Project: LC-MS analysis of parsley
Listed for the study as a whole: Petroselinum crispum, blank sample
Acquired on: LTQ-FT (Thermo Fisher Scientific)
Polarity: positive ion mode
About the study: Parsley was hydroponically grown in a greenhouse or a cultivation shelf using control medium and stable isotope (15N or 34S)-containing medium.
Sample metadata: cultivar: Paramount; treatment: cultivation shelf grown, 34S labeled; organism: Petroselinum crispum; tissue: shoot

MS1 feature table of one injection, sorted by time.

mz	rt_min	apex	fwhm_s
833.4322	93.24	2.2e4	50
563.8349	93.30	2.1e4	83
967.4246	93.37	2.0e4	56
449.2664	93.43	3.7e4	153
681.3579	93.48	4.4e4	27
660.4313	93.48	3.1e4	23
485.2303	93.55	3.0e4	24
843.0958	93.55	2.9e4	153
813.4153	93.55	2.9e4	30
447.2737	93.55	2.9e4	23
469.2564	93.55	2.4e4	20
730.4759	93.61	3.9e4	31
695.4386	93.61	2.9e4	31
751.4025	93.68	5.3e4	26
735.4368	93.68	2.3e4	36
827.3847	93.77	1.1e5	24
787.4706	93.86	2.6e4	36
599.4085	93.95	1.6e5	43
651.4250	93.95	1.1e5	35
673.3841	93.95	8.5e4	39
657.4116	93.95	7.5e4	43
633.4135	93.95	5.0e4	56
962.2433	93.95	3.3e4	122
421.3151	93.95	2.4e4	22
616.4107	93.95	2.3e4	33
565.4039	94.02	7.3e4	26
581.3966	94.02	3.9e4	26
591.4013	94.02	2.7e4	21
614.3262	94.10	4.5e4	24
684.4303	94.10	4.3e4	41
351.1592	94.10	3.6e4	23
705.3576	94.10	3.5e4	28
1127.6378	94.10	2.5e4	52
469.3150	94.14	4.9e4	22
486.3416	94.14	4.7e4	22
407.1126	94.14	3.6e4	19
750.2026	94.14	2.8e4	243
632.3981	94.14	2.6e4	23
735.5320	94.14	2.2e4	37
423.2738	94.21	9.9e4	27
507.2718	94.21	4.9e4	17
405.2638	94.21	4.0e4	22
959.6667	94.21	3.4e4	18
264.2320	94.21	2.7e4	22
641.2993	94.21	2.6e4	17
689.3851	94.21	2.0e4	27
387.2526	94.21	2.0e4	13
812.5145	94.26	2.3e4	28
685.4263	94.26	2.2e4	32
190.0498	94.32	8.0e4	24
421.2008	94.32	7.5e4	31
673.2239	94.32	2.2e4	86
889.3828	94.39	4.5e4	17
801.4746	94.39	2.6e4	21
796.5214	94.47	8.0e4	25
817.4497	94.47	7.0e4	25
790.5224	94.54	2.7e4	119
563.8316	94.54	2.3e4	195
612.6470	94.54	2.1e4	72
276.2320	94.61	3.2e4	19
716.4589	94.61	2.8e4	35
519.2122	94.61	2.6e4	109
761.4792	94.61	2.3e4	21
1120.6178	94.61	2.2e4	32
705.4049	94.67	3.4e4	36
770.4601	94.67	3.3e4	27
515.1094	94.67	3.2e4	18
217.0493	94.74	6.2e4	19
477.1541	94.74	3.8e4	22
1378.8685	94.74	3.4e4	24
971.6616	94.74	2.6e4	22
368.5924	94.74	2.4e4	80
826.5180	94.74	2.3e4	23
726.4805	94.74	2.0e4	26
712.4614	94.80	5.0e4	45
964.8232	94.80	4.1e4	151
562.9518	94.80	3.4e4	324
614.7376	94.80	2.8e4	105
957.6910	94.80	2.8e4	23
627.3891	94.80	2.7e4	35
709.3817	94.80	2.4e4	19
765.4862	94.80	2.3e4	22
307.2265	94.85	7.2e4	45
751.4716	94.85	5.3e4	35
967.4218	94.85	2.4e4	65
681.4206	94.92	5.9e4	21
519.3678	94.92	4.4e4	32
269.1745	94.92	3.5e4	49
655.3834	94.92	2.8e4	27
813.4470	94.92	2.5e4	17
560.3246	94.98	2.4e4	34
520.7137	94.98	2.0e4	116
287.0912	95.18	9.9e4	45
673.3863	95.18	8.0e4	44
657.4135	95.18	5.6e4	34
986.6051	95.18	2.6e4	33
611.3559	95.24	3.4e4	35
837.4399	95.24	2.2e4	14
634.4183	95.30	6.3e4	58
1061.6677	95.35	2.0e4	21
